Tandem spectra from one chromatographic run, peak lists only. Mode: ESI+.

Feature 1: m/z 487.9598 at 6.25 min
(166.088,6)
(183.148,4)
(197.129,17)
(213.125,5)
(216.112,6)
(229.155,100)
(230.156,19)
(231.112,31)
(231.161,6)
(232.115,7)
(244.108,6)
(254.163,7)
(265.155,7)
(266.160,4)
(300.191,5)
(324.188,6)
(356.161,4)
(447.263,6)

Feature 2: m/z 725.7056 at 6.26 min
(219.148,5)
(320.171,21)
(321.174,6)
(323.137,3)
(348.166,100)
(349.169,17)
(441.254,4)
(467.239,12)
(468.243,6)
(469.244,5)
(495.234,52)
(496.239,16)
(497.239,7)
(515.296,3)
(566.307,6)
(594.302,29)
(595.305,9)
(707.385,5)

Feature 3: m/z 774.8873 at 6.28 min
(187.108,12)
(201.124,4)
(219.148,5)
(229.118,25)
(247.144,8)
(300.191,9)
(331.166,5)
(360.228,4)
(376.186,100)
(377.189,22)
(388.221,4)
(447.259,7)
(475.255,89)
(476.257,26)
(477.262,5)
(560.342,3)
(588.338,25)
(589.342,10)

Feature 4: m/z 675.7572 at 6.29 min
(169.097,8)
(201.126,7)
(203.138,9)
(229.118,20)
(245.125,9)
(300.192,100)
(301.194,23)
(332.124,6)
(376.187,22)
(388.151,6)
(447.258,21)
(448.266,10)
(473.240,13)
(475.253,33)
(476.255,13)
(545.278,7)
(560.343,6)
(588.339,14)

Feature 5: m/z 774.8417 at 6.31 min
(187.108,9)
(201.122,3)
(219.150,4)
(229.118,22)
(247.144,8)
(300.192,9)
(331.164,5)
(360.228,5)
(376.187,100)
(377.189,21)
(378.192,4)
(447.259,8)
(475.255,97)
(476.257,24)
(477.261,4)
(560.342,4)
(588.338,26)
(589.339,10)

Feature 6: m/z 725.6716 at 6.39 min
(247.144,4)
(320.171,24)
(321.177,6)
(348.166,100)
(349.169,19)
(467.239,13)
(468.242,7)
(495.234,59)
(495.556,6)
(496.232,22)
(496.558,8)
(496.890,4)
(512.227,4)
(566.308,12)
(567.312,7)
(594.301,29)
(595.304,12)
(707.381,5)

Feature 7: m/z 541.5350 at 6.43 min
(189.102,6)
(201.121,6)
(217.099,10)
(229.119,7)
(233.163,11)
(235.108,100)
(236.110,23)
(263.103,79)
(264.103,9)
(267.148,12)
(279.170,67)
(280.174,15)
(365.150,10)
(410.172,13)
(483.753,7)
(496.227,7)
(497.752,7)
(517.267,6)

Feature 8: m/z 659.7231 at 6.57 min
(183.149,19)
(185.129,8)
(211.145,30)
(212.146,9)
(219.149,13)
(245.127,8)
(247.144,16)
(282.182,39)
(283.184,11)
(300.192,8)
(344.197,28)
(345.202,8)
(381.248,12)
(413.276,100)
(414.279,26)
(457.279,9)
(528.317,9)
(560.341,14)

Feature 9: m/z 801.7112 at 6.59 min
(258.123,13)
(315.146,14)
(331.167,12)
(386.172,18)
(463.217,14)
(500.893,14)
(508.219,30)
(526.229,34)
(527.234,14)
(544.237,14)
(545.242,14)
(576.298,14)
(597.268,20)
(663.325,12)
(765.333,15)
(783.345,100)
(784.346,59)
(785.344,18)

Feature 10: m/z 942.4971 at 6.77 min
(244.128,35)
(312.155,11)
(340.148,17)
(341.152,6)
(357.213,23)
(459.221,22)
(460.224,8)
(487.217,67)
(488.223,14)
(558.291,29)
(559.294,14)
(586.285,100)
(587.288,37)
(588.294,9)
(672.374,9)
(699.369,50)
(700.372,19)
(701.373,7)

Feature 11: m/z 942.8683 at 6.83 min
(244.129,39)
(245.130,6)
(340.150,10)
(357.214,13)
(358.214,4)
(459.222,14)
(460.226,4)
(487.218,81)
(488.220,22)
(489.224,5)
(558.290,25)
(559.295,6)
(586.285,100)
(587.288,35)
(588.292,8)
(671.372,4)
(699.370,35)
(700.373,14)

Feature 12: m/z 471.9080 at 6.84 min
(169.097,13)
(211.144,6)
(219.148,25)
(220.152,6)
(227.067,15)
(244.129,100)
(245.132,14)
(247.144,20)
(248.146,7)
(261.159,13)
(312.155,19)
(313.156,9)
(340.150,24)
(341.152,10)
(357.210,10)
(360.228,15)
(459.226,15)
(460.223,7)

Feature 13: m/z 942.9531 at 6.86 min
(244.129,45)
(245.132,7)
(340.150,9)
(357.212,19)
(459.223,19)
(460.225,5)
(487.218,83)
(488.221,19)
(489.224,5)
(558.291,18)
(559.294,7)
(586.286,100)
(587.288,33)
(588.292,7)
(671.373,5)
(699.368,37)
(700.372,18)
(701.374,5)

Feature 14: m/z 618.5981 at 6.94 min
(217.134,94)
(218.136,13)
(231.112,11)
(245.128,50)
(246.131,10)
(259.107,10)
(263.138,22)
(328.163,6)
(339.166,8)
(356.159,100)
(357.162,17)
(358.163,7)
(360.191,47)
(361.193,17)
(465.836,7)
(475.232,18)
(476.234,9)
(503.226,15)

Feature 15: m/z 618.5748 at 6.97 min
(217.134,78)
(218.136,11)
(231.112,14)
(245.128,57)
(246.131,7)
(259.106,6)
(263.139,16)
(273.123,8)
(328.165,6)
(339.162,6)
(356.160,100)
(357.163,25)
(360.191,48)
(361.192,11)
(475.233,25)
(476.236,7)
(503.228,14)
(506.902,6)

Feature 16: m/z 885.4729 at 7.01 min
(187.107,12)
(300.192,16)
(312.156,8)
(340.149,32)
(433.216,6)
(459.221,35)
(460.227,7)
(487.216,90)
(488.222,28)
(558.290,45)
(559.293,17)
(586.285,100)
(587.287,34)
(671.377,9)
(699.369,38)
(700.371,15)
(867.365,13)
(868.371,6)

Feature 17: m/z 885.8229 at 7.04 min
(187.107,12)
(300.191,14)
(312.154,5)
(340.150,20)
(341.154,9)
(459.223,37)
(460.226,10)
(487.218,85)
(488.221,32)
(558.290,40)
(559.293,22)
(586.286,100)
(587.288,39)
(588.291,6)
(671.372,8)
(672.379,5)
(699.368,43)
(700.372,21)

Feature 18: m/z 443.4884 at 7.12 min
(181.061,12)
(187.107,100)
(188.112,9)
(199.071,14)
(211.144,7)
(219.148,39)
(220.154,8)
(227.066,31)
(233.164,16)
(247.144,12)
(261.159,26)
(262.161,9)
(294.144,10)
(300.193,11)
(312.154,39)
(340.149,41)
(341.153,9)
(360.225,17)

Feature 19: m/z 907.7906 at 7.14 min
(279.171,62)
(300.189,53)
(342.239,41)
(459.227,45)
(487.217,100)
(488.223,42)
(558.294,60)
(586.286,70)
(681.391,84)
(682.388,49)
(699.370,73)

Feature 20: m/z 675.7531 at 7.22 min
(159.092,5)
(233.166,8)
(256.144,37)
(257.144,10)
(261.158,12)
(284.139,65)
(285.143,15)
(301.155,15)
(302.155,4)
(318.180,38)
(319.184,7)
(415.233,100)
(416.236,37)
(417.237,10)

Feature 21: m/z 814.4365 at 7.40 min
(187.107,5)
(226.121,6)
(229.155,8)
(312.155,9)
(316.187,4)
(340.150,14)
(459.222,25)
(460.230,8)
(487.217,89)
(488.220,30)
(489.227,6)
(558.292,18)
(559.292,9)
(586.285,100)
(587.289,28)
(588.290,7)
(699.371,18)
(700.369,6)

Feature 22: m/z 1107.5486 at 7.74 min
(161.080,6)
(161.117,5)
(239.091,5)
(245.103,5)
(253.105,15)
(253.142,4)
(257.100,6)
(271.117,40)
(272.120,10)
(289.128,20)
(307.138,22)
(321.153,100)
(321.190,28)
(322.157,15)
(322.193,5)
(399.164,4)
(431.191,16)
(467.210,9)

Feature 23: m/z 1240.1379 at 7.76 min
(243.086,7)
(253.107,13)
(257.101,8)
(271.117,39)
(272.120,5)
(275.112,8)
(289.128,12)
(293.123,6)
(307.138,26)
(321.154,100)
(321.190,25)
(322.157,15)
(431.190,11)
(439.181,21)
(440.183,5)
(467.212,12)
(481.226,6)
(481.262,6)

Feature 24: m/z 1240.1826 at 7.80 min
(253.107,16)
(257.101,10)
(271.117,45)
(272.121,7)
(275.113,7)
(289.127,15)
(293.123,8)
(307.138,27)
(321.154,100)
(321.191,36)
(322.157,17)
(431.189,12)
(439.180,24)
(440.183,6)
(453.194,6)
(467.211,12)
(481.225,8)
(481.262,6)

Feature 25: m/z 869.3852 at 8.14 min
(258.122,12)
(454.196,11)
(456.208,12)
(474.223,13)
(555.240,9)
(576.239,16)
(594.254,14)
(595.255,15)
(612.265,13)
(713.326,9)
(731.339,45)
(732.341,15)
(733.343,8)
(833.364,18)
(851.369,72)
(852.372,35)
(853.379,16)
(869.381,100)

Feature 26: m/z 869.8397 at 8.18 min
(210.087,18)
(258.122,13)
(315.145,14)
(321.155,15)
(396.167,15)
(454.197,13)
(474.222,18)
(594.254,23)
(612.261,22)
(613.268,17)
(683.303,15)
(731.337,69)
(732.342,29)
(798.346,10)
(833.360,15)
(851.371,100)
(852.374,56)
(853.374,17)

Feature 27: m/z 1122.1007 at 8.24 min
(161.081,4)
(161.117,7)
(253.105,5)
(253.143,6)
(271.116,26)
(289.128,6)
(303.143,8)
(321.154,100)
(321.191,31)
(322.156,18)
(322.192,5)
(435.192,9)
(435.696,5)
(463.216,4)
(481.224,6)
(869.383,20)
(870.383,14)
(871.387,5)

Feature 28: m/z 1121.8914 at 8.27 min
(253.105,7)
(271.115,11)
(321.154,49)
(321.189,14)
(322.159,9)
(322.191,6)
(435.195,22)
(435.692,18)
(436.202,8)
(463.174,6)
(470.657,8)
(471.157,6)
(481.227,7)
(481.254,6)
(869.383,100)
(870.389,55)
(871.386,13)
(915.352,7)

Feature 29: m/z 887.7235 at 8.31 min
(210.087,8)
(258.123,15)
(435.192,8)
(454.194,7)
(456.212,8)
(474.221,7)
(555.242,7)
(594.253,13)
(612.265,17)
(731.337,50)
(732.340,24)
(833.360,7)
(851.369,55)
(852.373,29)
(853.370,7)
(869.382,100)
(870.382,67)
(871.380,20)

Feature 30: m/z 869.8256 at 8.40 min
(210.087,11)
(258.123,13)
(315.144,9)
(396.166,10)
(454.195,12)
(456.211,10)
(474.223,9)
(576.243,9)
(594.254,24)
(595.256,10)
(612.264,18)
(731.338,52)
(732.342,22)
(833.360,14)
(834.362,9)
(851.371,100)
(852.374,52)
(853.376,12)

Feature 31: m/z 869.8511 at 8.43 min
(210.085,17)
(258.123,22)
(396.165,17)
(454.195,20)
(474.220,17)
(555.242,14)
(594.255,33)
(595.253,20)
(612.266,26)
(665.287,14)
(722.309,15)
(731.338,70)
(732.341,23)
(833.362,22)
(834.362,17)
(851.370,100)
(852.374,75)
(853.375,18)

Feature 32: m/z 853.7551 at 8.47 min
(247.109,10)
(258.123,15)
(403.166,9)
(420.188,11)
(438.203,9)
(474.201,11)
(521.237,11)
(560.247,17)
(578.261,31)
(579.263,13)
(596.269,18)
(667.304,15)
(715.343,10)
(817.365,23)
(819.365,9)
(835.376,100)
(836.376,57)
(837.380,22)

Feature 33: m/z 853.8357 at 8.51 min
(247.111,8)
(258.123,10)
(315.145,9)
(438.200,10)
(521.236,8)
(539.248,6)
(560.248,8)
(578.258,25)
(579.262,9)
(596.267,14)
(649.295,7)
(667.306,7)
(764.338,7)
(817.367,13)
(818.364,8)
(835.375,100)
(836.378,51)
(837.381,10)

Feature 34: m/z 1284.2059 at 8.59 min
(253.106,26)
(257.101,20)
(271.117,50)
(293.122,13)
(307.140,39)
(321.154,100)
(322.156,13)
(337.149,61)
(338.154,12)
(349.221,39)
(439.178,27)
(467.211,13)
(483.204,14)
(497.222,14)
(853.386,53)
(854.389,25)
(855.392,13)
(1151.573,17)

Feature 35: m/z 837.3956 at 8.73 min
(210.087,13)
(258.124,13)
(385.211,9)
(422.206,12)
(433.216,8)
(453.185,8)
(505.243,8)
(523.251,10)
(544.253,13)
(562.265,23)
(563.270,12)
(580.276,14)
(766.359,11)
(801.366,8)
(819.380,56)
(820.382,23)
(821.384,12)
(837.391,100)

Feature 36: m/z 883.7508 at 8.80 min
(210.087,12)
(258.124,17)
(315.144,10)
(468.214,9)
(470.227,16)
(590.262,13)
(608.270,23)
(609.271,10)
(626.279,30)
(679.308,9)
(697.319,17)
(745.354,54)
(746.357,22)
(847.376,17)
(848.385,10)
(865.386,100)
(866.389,55)
(867.391,17)

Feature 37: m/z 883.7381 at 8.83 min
(258.123,11)
(277.124,9)
(315.145,11)
(396.167,20)
(468.212,14)
(608.270,26)
(609.273,15)
(626.280,20)
(627.285,11)
(674.322,11)
(697.319,18)
(727.341,11)
(745.355,60)
(746.355,18)
(847.375,25)
(865.388,100)
(866.388,60)
(867.388,22)

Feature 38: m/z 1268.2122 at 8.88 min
(171.138,12)
(189.148,10)
(243.086,6)
(253.107,13)
(257.102,10)
(271.117,44)
(272.120,6)
(275.112,7)
(289.127,12)
(293.122,7)
(307.138,23)
(321.155,100)
(322.157,15)
(349.222,36)
(350.225,8)
(431.191,10)
(439.181,22)
(467.211,12)

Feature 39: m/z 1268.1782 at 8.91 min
(171.138,12)
(189.149,11)
(253.107,12)
(257.102,9)
(271.117,44)
(272.121,6)
(275.112,6)
(289.128,13)
(293.123,7)
(307.138,28)
(321.155,100)
(322.158,16)
(349.222,37)
(350.224,7)
(431.190,9)
(439.181,26)
(467.211,12)
(481.227,6)

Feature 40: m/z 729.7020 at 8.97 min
(187.108,22)
(188.113,5)
(300.191,9)
(303.169,6)
(331.164,76)
(332.167,18)
(333.168,4)
(402.238,11)
(403.239,4)
(430.233,100)
(431.236,28)
(432.237,6)
(543.317,8)
(544.319,4)
(568.505,3)
(586.519,3)
(587.514,3)
(627.096,3)

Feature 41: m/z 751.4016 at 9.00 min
(680.362,11)
(681.362,4)
(751.397,100)

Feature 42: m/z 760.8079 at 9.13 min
(219.210,58)
(237.221,100)
(255.232,37)
(293.248,31)
(311.258,70)
(391.220,26)
(409.234,29)
(495.306,52)
(563.367,87)
(577.385,32)
(645.446,82)
(646.448,39)
(663.457,37)
(681.468,43)
(717.490,47)
(724.508,34)
(742.516,65)
(743.525,33)

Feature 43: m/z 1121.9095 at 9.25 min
(161.117,12)
(247.116,3)
(253.107,9)
(253.144,3)
(271.117,18)
(272.120,7)
(289.127,5)
(303.141,6)
(321.154,100)
(321.189,42)
(322.157,20)
(322.193,6)
(323.157,6)
(413.178,3)
(431.188,3)
(481.225,8)
(801.417,4)
(961.473,3)

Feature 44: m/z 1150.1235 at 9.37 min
(161.082,3)
(171.139,21)
(189.149,14)
(253.107,3)
(271.118,20)
(272.121,4)
(281.175,5)
(285.133,4)
(289.128,5)
(303.143,4)
(321.155,100)
(322.158,15)
(323.159,3)
(349.222,31)
(350.225,7)
(463.218,2)
(481.226,5)
(509.293,3)

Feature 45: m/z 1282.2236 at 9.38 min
(171.138,13)
(189.148,10)
(253.107,3)
(257.101,5)
(271.117,14)
(272.121,3)
(275.113,9)
(293.122,7)
(303.143,5)
(321.154,100)
(322.157,14)
(323.160,4)
(349.222,35)
(350.224,8)
(453.195,6)
(481.226,8)
(509.293,5)
(641.298,4)

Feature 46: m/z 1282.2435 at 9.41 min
(171.138,9)
(189.149,8)
(253.106,3)
(257.101,6)
(271.116,16)
(275.113,10)
(281.174,5)
(293.122,8)
(303.144,4)
(321.154,100)
(322.157,15)
(349.221,31)
(350.224,7)
(431.189,4)
(453.195,9)
(481.226,6)
(509.294,5)
(641.296,4)

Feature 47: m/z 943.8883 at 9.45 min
(159.029,7)
(203.180,7)
(215.179,8)
(221.191,7)
(233.190,7)
(247.205,7)
(315.270,10)
(405.349,12)
(406.354,7)
(411.363,7)
(423.361,82)
(424.365,31)
(441.371,100)
(442.375,33)
(443.379,11)
(581.379,8)
(599.391,16)
(600.395,13)

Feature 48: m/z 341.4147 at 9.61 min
(156.081,6)
(158.061,13)
(170.099,5)
(184.112,5)
(196.112,9)
(198.127,6)
(200.070,21)
(202.086,9)
(217.097,13)
(241.106,5)
(264.173,7)
(266.190,8)
(268.206,11)
(280.204,5)
(282.185,12)
(295.216,6)
(324.196,100)
(325.199,24)

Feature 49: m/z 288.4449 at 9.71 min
(288.290,100)

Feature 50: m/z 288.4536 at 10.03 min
(244.260,22)
(270.278,100)
(271.281,13)

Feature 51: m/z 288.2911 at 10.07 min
(226.253,4)
(270.279,13)
(288.290,100)

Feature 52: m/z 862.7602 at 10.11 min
(293.098,25)
(294.100,5)
(311.108,13)
(319.093,100)
(320.096,17)
(321.088,12)
(348.117,4)
(376.114,72)
(377.118,14)
(378.112,9)
(463.145,9)
(481.154,14)
(482.159,5)
(589.177,5)
(650.192,16)
(651.196,6)
(668.204,55)
(669.206,17)

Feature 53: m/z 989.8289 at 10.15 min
(161.081,10)
(171.138,58)
(172.141,9)
(189.148,21)
(253.107,10)
(271.117,36)
(272.120,7)
(281.174,8)
(285.132,5)
(303.142,12)
(321.154,100)
(322.158,15)
(331.210,8)
(349.221,31)
(350.224,5)
(829.441,6)
(830.447,5)
(869.881,7)

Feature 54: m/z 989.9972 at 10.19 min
(161.081,6)
(171.138,42)
(172.140,6)
(189.148,18)
(190.153,5)
(217.105,4)
(271.117,26)
(272.122,8)
(281.174,12)
(285.134,4)
(289.129,9)
(303.143,11)
(321.154,100)
(322.158,23)
(349.222,36)
(350.226,6)
(431.185,4)
(829.441,9)

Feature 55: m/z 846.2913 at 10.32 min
(277.104,22)
(295.115,6)
(319.093,100)
(320.096,25)
(321.093,8)
(348.120,6)
(376.115,77)
(377.118,16)
(378.113,9)
(447.151,13)
(448.147,6)
(465.162,11)
(466.162,6)
(591.191,6)
(634.190,7)
(652.207,42)
(653.213,18)
(654.212,8)

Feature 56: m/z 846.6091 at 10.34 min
(188.055,5)
(277.101,16)
(295.114,6)
(319.093,100)
(320.095,29)
(321.089,7)
(348.118,5)
(376.114,88)
(377.115,22)
(378.109,10)
(447.151,5)
(465.162,23)
(466.167,8)
(591.191,11)
(652.208,65)
(653.210,24)
(654.209,10)
(670.218,8)

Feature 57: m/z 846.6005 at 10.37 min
(277.103,22)
(295.113,7)
(319.093,100)
(320.096,23)
(321.089,9)
(348.122,5)
(376.114,85)
(377.117,23)
(378.109,10)
(447.153,7)
(465.160,17)
(466.168,7)
(591.192,8)
(652.209,44)
(653.210,15)
(654.211,8)
(670.222,7)
(837.124,4)

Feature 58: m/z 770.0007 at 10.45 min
(211.169,27)
(219.210,52)
(225.186,20)
(227.164,16)
(237.221,100)
(238.224,22)
(253.216,21)
(255.232,63)
(293.247,36)
(311.258,65)
(329.269,35)
(330.274,18)
(465.392,16)
(479.407,18)
(483.404,16)
(547.471,28)
(565.479,29)
(583.493,21)

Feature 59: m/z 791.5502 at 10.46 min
(338.243,4)
(404.260,19)
(404.760,5)
(455.245,3)
(547.470,3)
(791.546,100)

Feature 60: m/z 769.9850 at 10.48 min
(211.169,19)
(219.211,54)
(225.185,14)
(237.221,100)
(238.224,22)
(253.215,11)
(255.231,64)
(293.247,24)
(309.241,13)
(311.257,57)
(312.260,19)
(329.269,56)
(465.393,20)
(479.409,17)
(547.469,22)
(565.481,28)
(566.483,17)
(583.490,11)

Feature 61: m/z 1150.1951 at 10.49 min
(161.081,7)
(171.138,27)
(172.142,3)
(189.149,15)
(253.107,4)
(271.118,21)
(272.122,3)
(281.174,6)
(289.128,4)
(303.144,7)
(321.154,100)
(322.157,19)
(323.160,3)
(349.221,36)
(350.224,8)
(431.189,4)
(481.228,4)
(509.294,3)

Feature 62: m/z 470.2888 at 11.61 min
(207.099,4)
(284.161,3)
(319.093,8)
(320.093,5)
(321.090,8)
(322.092,6)
(323.098,3)
(341.208,14)
(342.211,3)
(470.287,100)

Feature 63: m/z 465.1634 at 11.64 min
(301.217,4)
(319.093,100)
(320.096,25)
(321.088,13)
(348.119,6)
(448.305,17)
(449.306,9)

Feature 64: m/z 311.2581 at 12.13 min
(180.990,1)
(181.995,1)
(208.984,11)
(209.991,14)
(210.999,6)
(211.989,1)
(222.999,12)
(224.004,2)
(224.996,1)
(237.016,6)
(250.022,1)
(251.030,7)
(252.032,1)
(265.048,1)
(265.083,4)
(293.078,100)
(294.080,17)
(295.073,7)

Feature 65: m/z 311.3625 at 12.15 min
(208.983,10)
(209.992,10)
(210.998,6)
(222.999,14)
(224.003,2)
(226.072,1)
(237.014,7)
(238.018,1)
(251.031,8)
(252.034,1)
(259.088,1)
(265.082,3)
(276.052,2)
(293.078,100)
(294.080,15)
(295.074,6)

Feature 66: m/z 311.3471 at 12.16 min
(180.988,2)
(181.997,2)
(208.984,12)
(209.991,12)
(210.979,1)
(210.999,6)
(222.999,14)
(224.005,2)
(237.015,5)
(238.024,1)
(251.031,8)
(259.089,1)
(265.083,4)
(276.052,1)
(293.078,100)
(294.080,14)
(295.073,8)
(296.079,1)

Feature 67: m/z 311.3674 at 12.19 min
(169.972,2)
(180.989,1)
(184.985,1)
(208.983,10)
(209.991,12)
(210.998,7)
(222.999,13)
(224.004,1)
(231.060,1)
(237.015,7)
(251.030,7)
(252.031,1)
(259.091,2)
(265.081,4)
(266.084,2)
(293.077,100)
(294.080,15)
(295.073,8)

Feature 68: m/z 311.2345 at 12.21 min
(181.997,2)
(208.983,7)
(209.993,10)
(210.998,8)
(223.000,20)
(224.003,2)
(237.015,8)
(238.019,2)
(251.031,8)
(265.050,2)
(265.081,4)
(276.049,3)
(293.078,100)
(294.079,16)
(295.073,7)

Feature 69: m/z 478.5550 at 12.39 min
(216.063,8)
(245.223,4)
(263.236,7)
(306.278,8)
(319.093,100)
(320.096,11)
(321.089,11)
(337.274,57)
(338.276,9)
(348.120,9)
(376.113,4)

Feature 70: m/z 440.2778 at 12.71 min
(311.197,11)
(418.294,14)
(440.276,100)

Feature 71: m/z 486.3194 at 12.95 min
(357.241,10)
(358.245,4)
(486.319,100)

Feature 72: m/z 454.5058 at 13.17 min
(152.070,8)
(284.162,13)
(303.231,12)
(325.213,97)
(326.217,20)
(341.180,5)
(432.311,100)
(433.316,49)
(434.318,10)

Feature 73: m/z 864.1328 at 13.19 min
(147.118,1)
(156.103,5)
(175.148,2)
(195.138,1)
(263.201,2)
(277.216,1)
(285.221,1)
(303.232,100)
(304.235,18)
(305.238,2)
(432.311,18)
(433.314,6)
(434.316,1)

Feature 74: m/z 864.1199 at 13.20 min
(147.118,1)
(156.103,4)
(175.149,2)
(195.138,1)
(263.200,3)
(277.215,2)
(285.221,1)
(303.233,100)
(304.235,19)
(305.238,2)
(432.311,24)
(433.314,6)
(434.316,1)

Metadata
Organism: Sorangium cellulosum
Acquired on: maXis 4G
Preparation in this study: Culture extracts (pools of three biological replicates) and medium blank extracts; LC-MS on maXis 4G qTOF, auto-MS2 versus SPL-MS2 acquisition.
Extract: culture extract
Method: auto-MS2
Medium: M medium
Strain: So ce38
Project: Sorangium cellulosum So ce38 and So ceGT47, various media, auto-MS2 and SPL-MS2
